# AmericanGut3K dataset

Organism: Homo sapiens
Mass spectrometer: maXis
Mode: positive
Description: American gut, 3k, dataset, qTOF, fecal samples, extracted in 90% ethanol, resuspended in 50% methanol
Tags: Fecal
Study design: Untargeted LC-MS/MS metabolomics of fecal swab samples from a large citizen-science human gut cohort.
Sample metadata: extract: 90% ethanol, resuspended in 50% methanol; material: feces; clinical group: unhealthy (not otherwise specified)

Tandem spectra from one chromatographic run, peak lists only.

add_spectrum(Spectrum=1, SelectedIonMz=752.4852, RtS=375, ms2=[(227.2009, 4), (228.2040, 3), (551.3057, 3), (748.5325, 1), (752.4850, 100)])

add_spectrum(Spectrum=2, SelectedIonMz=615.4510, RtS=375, ms2=[(89.0602, 5), (133.0865, 5), (177.1123, 2), (227.2010, 100), (228.2046, 16), (229.2077, 1), (419.2261, 1), (597.4213, 12), (598.4224, 4), (615.4502, 13)])

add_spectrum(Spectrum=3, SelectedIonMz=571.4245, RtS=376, ms2=[(89.0604, 4), (133.0861, 4), (177.1115, 2), (227.2012, 100), (228.2047, 15), (229.2072, 1), (553.3955, 13), (554.3972, 4), (571.4250, 8)])

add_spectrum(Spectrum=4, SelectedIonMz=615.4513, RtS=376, ms2=[(89.0600, 4), (133.0860, 5), (177.1133, 2), (227.2010, 100), (228.2042, 17), (229.2073, 2), (359.2803, 1), (419.2262, 1), (597.4216, 17), (598.4235, 6), (599.4263, 1), (615.4505, 20)])

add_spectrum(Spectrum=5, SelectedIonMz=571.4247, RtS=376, ms2=[(89.0599, 3), (133.0864, 4), (177.1119, 2), (227.2010, 100), (228.2043, 15), (229.2077, 1), (553.3954, 14), (554.3980, 5), (571.4252, 9)])

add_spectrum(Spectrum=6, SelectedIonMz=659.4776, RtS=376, ms2=[(89.0603, 5), (133.0865, 5), (177.1118, 3), (227.2011, 100), (228.2044, 14), (229.2076, 1), (463.2524, 1), (641.4468, 9), (642.4532, 3), (659.4767, 16)])

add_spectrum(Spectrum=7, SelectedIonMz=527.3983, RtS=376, ms2=[(89.0605, 3), (133.0856, 2), (177.1116, 2), (227.2010, 100), (228.2048, 14), (229.2070, 2), (509.3693, 15), (510.3735, 4), (527.3980, 5)])

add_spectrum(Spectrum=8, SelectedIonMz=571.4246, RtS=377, ms2=[(89.0605, 3), (133.0862, 4), (177.1123, 2), (227.2010, 100), (228.2043, 15), (229.2070, 2), (553.3945, 20), (554.3978, 6), (555.4000, 1), (571.4244, 12)])

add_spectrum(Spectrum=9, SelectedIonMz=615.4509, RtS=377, ms2=[(89.0602, 4), (133.0865, 5), (177.1128, 2), (227.2010, 100), (228.2044, 15), (229.2068, 1), (597.4208, 12), (598.4240, 4), (615.4518, 12)])

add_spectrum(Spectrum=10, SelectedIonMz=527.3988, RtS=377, ms2=[(89.0601, 2), (133.0862, 3), (177.1130, 1), (227.2010, 100), (228.2042, 16), (229.2072, 2), (509.3681, 15), (510.3725, 5), (511.3751, 1), (527.3978, 5)])

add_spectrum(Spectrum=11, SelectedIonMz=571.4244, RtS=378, ms2=[(89.0601, 4), (133.0858, 4), (177.1128, 2), (227.2011, 100), (228.2042, 15), (229.2072, 2), (553.3947, 15), (554.3983, 4), (571.4246, 9)])

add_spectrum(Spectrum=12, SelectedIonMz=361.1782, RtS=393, ms2=[(93.0698, 7), (95.0887, 10), (136.9895, 6), (163.0748, 7), (163.1495, 8), (179.1813, 7), (205.1624, 6), (223.7901, 7), (227.1937, 4), (251.2289, 6), (277.1376, 8), (303.2654, 6), (343.2140, 6), (359.2686, 11), (361.1810, 100)])

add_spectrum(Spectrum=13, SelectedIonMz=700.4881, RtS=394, ms2=[(89.0631, 15), (143.1087, 58), (144.1102, 21), (157.1163, 12), (171.1384, 65), (189.1694, 17), (201.1694, 19), (227.1981, 19), (241.2163, 18), (403.2853, 16), (517.3126, 15), (637.3464, 19), (643.3654, 14), (697.3756, 100), (697.4538, 35), (698.3849, 39), (698.4512, 32), (700.4926, 51)])

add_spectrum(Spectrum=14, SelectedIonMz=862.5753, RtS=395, ms2=[(221.1287, 14), (227.2003, 100), (228.2078, 25), (265.0049, 11), (370.2028, 10), (415.3225, 9), (496.3076, 10), (507.3870, 12), (596.0092, 14), (622.0354, 12), (667.3800, 12), (688.3967, 9), (734.7815, 12), (765.5198, 13), (766.9708, 11), (858.5253, 10), (859.5320, 13), (862.5755, 49)])

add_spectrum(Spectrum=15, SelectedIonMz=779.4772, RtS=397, ms2=[(183.1157, 3), (200.1017, 4), (204.9154, 4), (227.2030, 13), (228.2043, 8), (303.2327, 3), (343.2305, 6), (463.3319, 3), (519.3571, 3), (520.8030, 5), (663.4811, 4), (775.5227, 7), (776.4473, 4), (776.4920, 5), (776.5330, 7), (777.4384, 4), (777.4890, 9), (779.4757, 100)])

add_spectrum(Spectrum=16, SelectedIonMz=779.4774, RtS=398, ms2=[(133.0882, 4), (184.0759, 3), (227.2003, 8), (228.2044, 7), (339.2794, 3), (345.2360, 3), (356.2424, 3), (471.3244, 3), (551.3658, 3), (721.3795, 4), (723.3792, 4), (733.4570, 4), (775.5215, 10), (776.4380, 5), (776.4959, 7), (777.4390, 6), (777.4846, 11), (779.4752, 100)])

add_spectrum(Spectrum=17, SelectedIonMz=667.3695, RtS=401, ms2=[(133.0870, 7), (155.1455, 7), (227.1989, 46), (228.2063, 6), (253.2176, 5), (255.2350, 8), (307.2626, 6), (325.2736, 15), (326.2716, 8), (359.2759, 5), (487.3129, 7), (547.3295, 20), (605.3370, 11), (607.3451, 26), (664.3836, 9), (664.4535, 8), (665.3904, 32), (667.3682, 100)])

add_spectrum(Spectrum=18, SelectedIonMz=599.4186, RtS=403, ms2=[(89.0599, 2), (133.0873, 2), (177.1087, 1), (183.1758, 1), (227.1623, 2), (227.2013, 100), (228.2045, 10), (229.2110, 1), (255.2356, 2), (553.3929, 1), (579.4074, 1), (596.4439, 1), (596.8746, 1), (597.3912, 1), (599.4211, 14)])

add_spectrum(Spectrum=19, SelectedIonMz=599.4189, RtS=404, ms2=[(89.0621, 2), (105.0696, 1), (117.0614, 1), (133.0922, 1), (134.0921, 1), (183.1720, 1), (209.1901, 1), (227.2014, 100), (228.2059, 19), (293.1522, 1), (297.2463, 1), (553.3980, 2), (581.3867, 3), (596.3185, 1), (596.3711, 2), (596.8985, 2), (597.3965, 1), (599.4173, 15)])

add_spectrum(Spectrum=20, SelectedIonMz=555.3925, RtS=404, ms2=[(89.0617, 3), (119.0869, 2), (133.0881, 4), (227.2003, 100), (228.2038, 18), (231.2122, 4), (254.1355, 2), (255.2326, 11), (333.1930, 2), (493.2747, 3), (495.3349, 2), (509.3707, 5), (537.3610, 2), (552.3245, 2), (552.8569, 2), (553.1176, 2), (553.3008, 12), (555.3940, 14)])

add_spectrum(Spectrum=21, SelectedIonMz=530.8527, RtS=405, ms2=[(177.1118, 16), (232.1226, 5), (245.0903, 5), (255.2326, 53), (256.2383, 14), (289.0977, 6), (293.2036, 5), (303.1080, 12), (335.2751, 5), (337.2256, 5), (347.7103, 6), (403.2672, 5), (457.2810, 21), (498.3069, 6), (522.3422, 11), (522.8353, 7), (529.2977, 100), (530.8461, 5)])

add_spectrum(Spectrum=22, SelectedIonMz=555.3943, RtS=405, ms2=[(89.0601, 2), (123.1177, 1), (133.0849, 2), (177.1129, 1), (227.2008, 100), (228.2054, 12), (229.2050, 3), (255.2317, 4), (256.2317, 2), (433.2569, 1), (493.2953, 2), (497.3499, 1), (509.3734, 4), (510.3756, 1), (537.3632, 2), (553.3197, 5), (553.4263, 1), (555.3911, 16)])

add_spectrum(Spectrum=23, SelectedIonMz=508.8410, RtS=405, ms2=[(89.0610, 15), (95.0842, 5), (117.0908, 5), (125.0952, 6), (133.0859, 8), (135.1182, 7), (188.0990, 6), (211.2059, 13), (227.2005, 96), (228.2043, 10), (255.2307, 100), (256.2339, 25), (377.2018, 6), (456.3022, 6), (498.3491, 6), (500.3272, 10), (507.2908, 30), (508.8346, 13)])

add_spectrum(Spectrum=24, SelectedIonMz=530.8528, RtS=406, ms2=[(133.0903, 9), (166.0931, 4), (186.1451, 6), (188.1081, 4), (210.1165, 8), (221.1420, 6), (254.1420, 8), (255.2333, 46), (256.2362, 14), (257.2324, 5), (303.1061, 6), (361.6882, 5), (363.1801, 5), (457.2841, 31), (522.8455, 7), (523.3524, 10), (528.3746, 7), (529.2998, 100)])

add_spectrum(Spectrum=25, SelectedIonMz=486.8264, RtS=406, ms2=[(89.0609, 11), (131.0730, 9), (133.0839, 9), (135.1165, 5), (166.0909, 6), (175.0936, 4), (177.1156, 7), (211.2082, 5), (255.2335, 100), (256.2364, 26), (257.2353, 6), (293.2439, 5), (411.3076, 5), (413.2408, 8), (413.2681, 9), (485.1693, 5), (485.2674, 54), (485.3100, 12)])

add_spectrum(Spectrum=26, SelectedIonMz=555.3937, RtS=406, ms2=[(110.0736, 1), (128.0485, 2), (133.0880, 2), (146.0953, 1), (227.2012, 100), (228.2037, 17), (255.2322, 5), (257.2238, 1), (259.2465, 1), (327.2206, 1), (441.2848, 1), (493.2750, 2), (494.3127, 2), (499.3533, 2), (509.3829, 3), (552.3377, 1), (553.3016, 3), (555.3984, 9)])

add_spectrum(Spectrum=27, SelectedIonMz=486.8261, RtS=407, ms2=[(87.0451, 3), (95.0862, 3), (109.1046, 4), (133.0863, 10), (177.1152, 5), (188.1044, 4), (210.1150, 3), (211.2087, 9), (233.2274, 3), (255.2323, 100), (256.2361, 16), (265.1712, 3), (373.2107, 3), (413.2475, 4), (414.2524, 5), (484.3188, 3), (485.2155, 3), (485.2748, 26)])

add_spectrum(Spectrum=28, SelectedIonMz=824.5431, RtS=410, ms2=[(133.0859, 1), (255.2324, 4), (256.2354, 4), (595.3279, 3), (820.5904, 3), (821.5872, 1), (824.5436, 100)])

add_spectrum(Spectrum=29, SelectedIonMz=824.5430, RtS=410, ms2=[(255.2313, 4), (256.2369, 3), (257.2357, 1), (595.3321, 3), (820.5967, 3), (821.5915, 2), (824.5426, 100)])

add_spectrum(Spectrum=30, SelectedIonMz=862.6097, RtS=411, ms2=[(89.0610, 3), (90.0645, 1), (133.0860, 7), (177.1132, 4), (255.2321, 100), (256.2358, 19), (257.2366, 1), (299.2653, 1), (779.5125, 2), (845.5869, 2), (846.5989, 2), (859.5136, 2), (862.6103, 40)])

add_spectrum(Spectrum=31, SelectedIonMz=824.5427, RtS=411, ms2=[(255.2311, 4), (256.2346, 3), (595.3297, 4), (820.5916, 4), (821.5811, 2), (824.5438, 100)])

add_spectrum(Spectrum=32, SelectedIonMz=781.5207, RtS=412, ms2=[(551.3076, 1), (779.5134, 100), (781.5212, 11)])

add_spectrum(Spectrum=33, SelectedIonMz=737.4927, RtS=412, ms2=[(507.2773, 1), (735.4868, 100), (737.4929, 10)])

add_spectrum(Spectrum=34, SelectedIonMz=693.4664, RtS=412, ms2=[(463.2492, 1), (691.4604, 100), (693.4659, 10)])

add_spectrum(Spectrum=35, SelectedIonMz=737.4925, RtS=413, ms2=[(507.2770, 1), (735.4877, 100), (737.4931, 10)])

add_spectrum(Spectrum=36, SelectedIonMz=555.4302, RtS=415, ms2=[(89.0605, 3), (133.0862, 2), (177.1124, 2), (255.2322, 100), (256.2356, 19), (257.2399, 2), (387.3100, 1), (537.3991, 15), (538.4037, 6), (555.4292, 6)])

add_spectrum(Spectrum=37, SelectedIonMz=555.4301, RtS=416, ms2=[(89.0601, 3), (133.0865, 3), (255.2323, 100), (256.2357, 18), (257.2373, 2), (331.1729, 1), (537.4001, 13), (538.4017, 4), (555.4290, 6)])

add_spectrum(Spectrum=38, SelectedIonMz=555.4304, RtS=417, ms2=[(89.0604, 3), (133.0863, 3), (255.2325, 100), (256.2360, 18), (257.2379, 2), (537.4002, 14), (538.4027, 5), (555.4304, 6)])

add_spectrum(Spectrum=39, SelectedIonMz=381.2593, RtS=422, ms2=[(87.0459, 22), (109.0636, 16), (111.0808, 21), (115.0804, 16), (167.0340, 13), (173.1333, 18), (175.0394, 13), (193.1092, 16), (243.1526, 28), (255.2297, 15), (256.2419, 25), (281.1803, 32), (291.2373, 13), (323.7521, 13), (362.2701, 17), (379.2162, 14), (379.2440, 42), (381.2624, 100)])

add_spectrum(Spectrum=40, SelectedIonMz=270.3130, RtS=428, ms2=[(95.0874, 63), (96.0880, 70), (155.0853, 70), (160.0911, 93), (172.1267, 100), (211.0447, 55), (221.0698, 77), (249.8713, 48)])

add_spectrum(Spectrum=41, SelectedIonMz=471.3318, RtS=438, ms2=[(102.0702, 6), (109.1019, 6), (155.0126, 4), (161.0934, 7), (188.0135, 5), (240.2344, 4), (275.2750, 6), (283.1730, 5), (307.2676, 12), (322.2133, 6), (365.2362, 7), (396.2675, 4), (415.7967, 7), (453.2700, 4), (453.3182, 8), (468.5408, 4), (469.3095, 7), (471.3321, 100)])

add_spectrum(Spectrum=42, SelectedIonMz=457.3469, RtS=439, ms2=[(95.0879, 5), (159.9574, 5), (185.1338, 4), (243.9665, 2), (250.8346, 5), (307.2834, 3), (308.2698, 3), (346.7635, 5), (414.3174, 4), (420.4466, 4), (455.3258, 11), (455.4294, 2), (457.3523, 100)])

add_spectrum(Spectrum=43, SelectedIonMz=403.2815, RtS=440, ms2=[(99.0805, 8), (117.0625, 6), (161.0993, 6), (211.2085, 11), (229.1874, 6), (233.2240, 7), (255.1544, 5), (264.8391, 9), (359.9934, 7), (369.3187, 6), (401.2668, 13), (403.2830, 100)])

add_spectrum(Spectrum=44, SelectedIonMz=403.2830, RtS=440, ms2=[(87.0432, 6), (141.0700, 4), (161.1368, 6), (162.9038, 5), (200.1350, 4), (283.2412, 5), (325.2369, 5), (329.1609, 6), (403.2818, 100)])

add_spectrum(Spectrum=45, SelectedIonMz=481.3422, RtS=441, ms2=[(89.0607, 12), (95.0871, 5), (118.0902, 9), (133.0845, 24), (146.0837, 5), (177.1163, 5), (191.0009, 6), (199.1246, 5), (217.0957, 5), (221.1423, 6), (283.1774, 6), (283.2628, 100), (284.2667, 30), (284.6923, 5), (299.0794, 5), (339.0034, 5), (354.2156, 5), (479.3374, 34)])

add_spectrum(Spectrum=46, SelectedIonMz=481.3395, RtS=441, ms2=[(87.0432, 9), (87.0854, 4), (89.0623, 11), (117.0918, 4), (124.0816, 4), (133.0874, 20), (134.0919, 4), (139.1549, 6), (155.1038, 4), (164.0032, 6), (177.1089, 12), (283.2671, 100), (284.2655, 25), (285.2740, 9), (297.1445, 6), (311.1016, 4), (429.2582, 4), (479.3371, 29)])

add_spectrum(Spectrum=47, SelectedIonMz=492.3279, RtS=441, ms2=[(81.0722, 6), (89.0584, 13), (95.0848, 6), (133.0930, 6), (149.1364, 7), (155.0093, 6), (166.0933, 6), (171.1340, 8), (237.2219, 9), (239.2370, 13), (283.1849, 7), (283.2639, 100), (283.8297, 6), (284.2612, 10), (333.2469, 6), (373.2422, 7), (421.2428, 7), (489.3384, 9)])

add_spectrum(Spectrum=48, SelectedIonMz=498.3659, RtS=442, ms2=[(85.1034, 9), (87.0430, 5), (89.0595, 5), (90.0636, 4), (131.0741, 5), (133.0847, 5), (135.1009, 5), (221.1466, 5), (239.2354, 5), (276.1540, 5), (283.2636, 100), (284.2675, 25), (373.1773, 4), (481.2613, 5), (492.3240, 5), (495.2857, 4), (495.3282, 6), (496.3288, 6)])

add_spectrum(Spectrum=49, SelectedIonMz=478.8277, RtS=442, ms2=[(80.0543, 4), (81.0697, 8), (89.0612, 17), (131.0739, 4), (133.0857, 16), (134.0893, 5), (155.0706, 4), (168.1078, 3), (188.1016, 5), (240.1998, 4), (240.2380, 5), (255.2301, 5), (263.1263, 4), (283.1818, 5), (283.2642, 100), (284.2699, 23), (285.2697, 4), (425.3724, 4)])

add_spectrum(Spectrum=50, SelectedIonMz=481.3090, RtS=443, ms2=[(80.0525, 2), (89.0617, 8), (133.0844, 5), (135.0974, 1), (154.9527, 1), (155.0961, 2), (166.0903, 2), (177.1117, 7), (221.1431, 2), (239.2381, 2), (265.1675, 3), (283.2621, 34), (284.2686, 7), (331.1740, 1), (441.2617, 1), (478.8066, 1), (479.3439, 2), (481.3076, 100)])

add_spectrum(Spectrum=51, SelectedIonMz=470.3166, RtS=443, ms2=[(81.0687, 9), (82.0720, 7), (87.0490, 8), (89.0344, 7), (89.0609, 12), (177.1107, 12), (184.9598, 9), (224.7478, 8), (232.1322, 9), (239.2381, 10), (283.2646, 100), (284.2281, 8), (284.2674, 26), (349.3015, 8), (351.2233, 8), (467.2968, 10), (467.5538, 13), (470.3222, 9)])

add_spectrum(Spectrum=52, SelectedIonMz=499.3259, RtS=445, ms2=[(89.0584, 7), (109.1048, 6), (130.0663, 3), (144.0786, 2), (155.0982, 3), (171.1389, 6), (188.1046, 4), (199.1668, 3), (283.2614, 37), (284.2661, 9), (293.0825, 2), (313.2047, 4), (441.3212, 5), (458.2342, 2), (496.0966, 2), (496.8069, 3), (497.3400, 6), (499.3260, 100)])

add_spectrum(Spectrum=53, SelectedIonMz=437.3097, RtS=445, ms2=[(85.1023, 5), (87.0410, 6), (89.0609, 19), (98.9841, 25), (109.0635, 5), (133.0829, 21), (177.1121, 23), (179.1229, 6), (205.1935, 5), (283.2657, 100), (306.1511, 6), (309.1952, 6), (317.2480, 13), (319.1961, 6), (377.2689, 8), (378.3186, 6), (403.2938, 5), (435.2696, 6)])

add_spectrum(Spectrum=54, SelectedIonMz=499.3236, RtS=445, ms2=[(85.1001, 1), (87.0417, 2), (121.0998, 1), (133.0898, 1), (144.0778, 1), (210.1177, 1), (254.1375, 1), (261.2566, 2), (279.6887, 1), (283.1810, 1), (283.2651, 12), (321.2682, 2), (329.7289, 1), (374.2070, 1), (492.3306, 2), (496.8113, 2), (497.3424, 3), (499.3240, 100)])

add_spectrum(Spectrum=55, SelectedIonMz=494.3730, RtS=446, ms2=[(90.0538, 8), (121.0986, 7), (155.1084, 6), (177.1052, 6), (185.1969, 7), (199.0420, 6), (199.1578, 7), (221.1396, 5), (228.0485, 7), (249.1458, 8), (255.2333, 100), (256.2413, 21), (283.1744, 5), (283.2643, 12), (373.7276, 6), (449.3453, 7), (457.3462, 8), (477.3456, 9)])

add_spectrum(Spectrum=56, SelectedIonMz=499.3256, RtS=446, ms2=[(89.0570, 1), (117.0928, 2), (173.1347, 1), (177.1674, 2), (200.1799, 1), (261.1329, 1), (283.2638, 10), (284.2697, 2), (312.1658, 2), (333.2070, 1), (351.7554, 2), (365.2230, 1), (365.2608, 2), (381.2905, 2), (478.2602, 2), (492.3305, 3), (497.3653, 1), (499.3243, 100)])

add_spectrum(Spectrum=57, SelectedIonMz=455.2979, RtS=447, ms2=[(81.0708, 4), (89.0601, 4), (143.1052, 2), (167.1478, 3), (171.1388, 3), (177.1628, 3), (207.2516, 4), (211.0638, 3), (247.2074, 3), (261.2547, 3), (283.2617, 2), (333.2767, 6), (369.9227, 3), (428.3994, 3), (446.3508, 6), (453.3366, 5), (453.3977, 6), (455.3005, 100)])

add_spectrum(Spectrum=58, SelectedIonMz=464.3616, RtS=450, ms2=[(84.0770, 5), (85.1030, 7), (99.0801, 6), (183.0994, 7), (236.9820, 6), (255.2318, 8), (258.0980, 10), (283.0956, 6), (283.1291, 7), (283.2621, 100), (284.2640, 22), (295.2301, 6), (310.8033, 6), (355.0682, 7), (403.3526, 7), (427.3520, 11), (447.3024, 6), (462.2881, 9)])

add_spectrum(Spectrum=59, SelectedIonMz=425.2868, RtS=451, ms2=[(117.0617, 2), (117.0945, 2), (133.0831, 3), (149.1214, 3), (155.1467, 3), (169.0463, 2), (193.0332, 2), (224.1229, 2), (309.2831, 3), (425.2900, 100)])

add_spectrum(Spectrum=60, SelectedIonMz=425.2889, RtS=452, ms2=[(88.0504, 5), (131.0666, 2), (163.1103, 3), (175.1213, 4), (252.1546, 3), (309.2797, 3), (322.3081, 2), (327.2760, 3), (378.7629, 2), (425.2908, 100)])

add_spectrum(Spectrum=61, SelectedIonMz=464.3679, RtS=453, ms2=[(143.1038, 8), (147.1144, 8), (163.0952, 12), (167.0554, 13), (189.0527, 7), (191.0957, 7), (233.1512, 9), (239.1454, 7), (255.2322, 9), (283.2603, 100), (284.2613, 23), (285.2666, 9), (316.1570, 9), (415.2572, 7), (419.2415, 16), (427.3510, 10), (429.0256, 9), (464.3743, 15)])

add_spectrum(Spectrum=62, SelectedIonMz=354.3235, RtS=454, ms2=[(89.0447, 7), (97.0470, 5), (97.1021, 6), (99.0661, 13), (101.0456, 7), (113.0814, 6), (117.0744, 4), (131.0838, 5), (132.0779, 4), (147.0844, 4), (239.2324, 5), (295.2898, 7), (296.2907, 5), (314.2823, 5), (331.3039, 100), (332.3307, 9), (350.3161, 5), (354.3218, 15)])

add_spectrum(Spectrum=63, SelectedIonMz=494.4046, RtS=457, ms2=[(239.1500, 1), (283.2635, 100), (284.2664, 18), (285.2681, 2), (477.3738, 8), (478.3935, 2), (479.3865, 1), (494.4008, 3)])

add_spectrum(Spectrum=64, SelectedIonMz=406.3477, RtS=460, ms2=[(155.0061, 4), (209.1967, 4), (219.8650, 5), (281.1121, 7), (283.2633, 100), (284.2715, 13), (310.8456, 5), (348.1747, 5), (371.2621, 5), (389.3259, 13), (404.2826, 8)])

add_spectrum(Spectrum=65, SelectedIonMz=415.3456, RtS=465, ms2=[(81.0681, 9), (119.0860, 18), (135.0791, 8), (167.1761, 6), (203.1767, 5), (208.1089, 6), (309.2813, 100), (355.2971, 6), (359.1316, 5), (373.7704, 6)])

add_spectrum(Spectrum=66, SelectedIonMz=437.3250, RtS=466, ms2=[(81.0724, 1), (93.0689, 1), (95.0890, 1), (98.9832, 16), (99.1134, 2), (116.9949, 3), (133.0841, 1), (171.1134, 1), (238.9041, 1), (248.0827, 1), (267.1682, 2), (320.2281, 1), (371.2320, 1), (375.2935, 1), (421.2546, 1), (435.2665, 1), (435.3011, 1), (437.3236, 100)])

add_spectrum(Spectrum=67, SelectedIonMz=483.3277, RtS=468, ms2=[(87.0427, 5), (166.0406, 3), (245.0480, 3), (267.2751, 3), (272.0841, 3), (303.3153, 3), (333.2507, 2), (361.2964, 3), (403.0170, 3), (410.1935, 4), (465.2581, 3), (465.6787, 2), (475.5366, 4), (480.5169, 2), (481.2631, 6), (481.3502, 100), (481.7824, 4), (483.3332, 20)])

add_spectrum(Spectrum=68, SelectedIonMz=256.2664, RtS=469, ms2=[(83.0853, 7), (84.0841, 9), (177.1635, 4), (238.2257, 4), (239.1476, 5), (240.2624, 5), (256.2650, 100)])

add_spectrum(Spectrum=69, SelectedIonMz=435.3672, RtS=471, ms2=[(98.9843, 100), (99.0333, 5), (116.9934, 5), (195.1167, 4), (219.0559, 5), (235.2398, 5), (264.8502, 5), (267.1700, 4), (267.2297, 6), (285.1878, 4), (415.3615, 6), (417.7970, 5), (419.3603, 7), (433.2894, 5)])

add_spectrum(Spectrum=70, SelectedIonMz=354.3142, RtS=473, ms2=[(95.0173, 16), (131.0467, 6), (132.0878, 7), (135.1141, 9), (147.0830, 21), (151.1526, 7), (154.0875, 7), (295.2840, 7), (296.2805, 9), (308.9077, 6), (313.0982, 7), (313.2917, 20), (331.3039, 100), (332.3054, 18), (333.3017, 8), (349.3206, 8), (350.3184, 6), (354.3190, 50)])

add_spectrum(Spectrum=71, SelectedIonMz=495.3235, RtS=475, ms2=[(80.0534, 2), (89.0591, 13), (98.9844, 3), (117.0846, 2), (133.0872, 10), (134.0944, 2), (155.0996, 4), (171.1412, 2), (177.1138, 9), (221.1381, 3), (268.2592, 2), (311.2418, 2), (311.2934, 64), (312.2962, 19), (351.1992, 2), (355.3301, 2), (493.3496, 4), (495.3214, 100)])

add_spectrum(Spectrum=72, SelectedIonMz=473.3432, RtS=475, ms2=[(80.0550, 8), (89.0583, 41), (95.0866, 8), (102.0686, 8), (124.0801, 13), (134.0854, 9), (171.1326, 8), (175.0930, 8), (183.1756, 9), (199.1281, 8), (227.1878, 10), (260.1987, 8), (311.2927, 100), (312.2974, 21), (313.2965, 10), (368.7181, 11), (372.2014, 8), (471.3351, 24)])

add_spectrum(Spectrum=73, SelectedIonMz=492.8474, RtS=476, ms2=[(87.0466, 3), (89.0612, 12), (111.0733, 4), (133.0862, 13), (171.1445, 4), (177.1087, 15), (199.1016, 4), (199.1277, 7), (265.1487, 5), (275.1743, 3), (309.2042, 4), (311.2969, 100), (312.2960, 25), (431.3135, 4), (484.3305, 8), (484.8585, 4), (485.7597, 4), (490.4424, 4)])

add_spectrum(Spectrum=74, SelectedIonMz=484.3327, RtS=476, ms2=[(83.0863, 7), (85.1029, 7), (91.0762, 7), (95.0836, 12), (133.0883, 12), (144.0779, 7), (188.1026, 7), (210.1119, 6), (220.0686, 10), (249.2646, 7), (311.2935, 100), (312.2975, 37), (313.2988, 6), (373.9365, 7), (375.1974, 7), (481.3179, 7), (482.3558, 9), (482.4711, 6)])
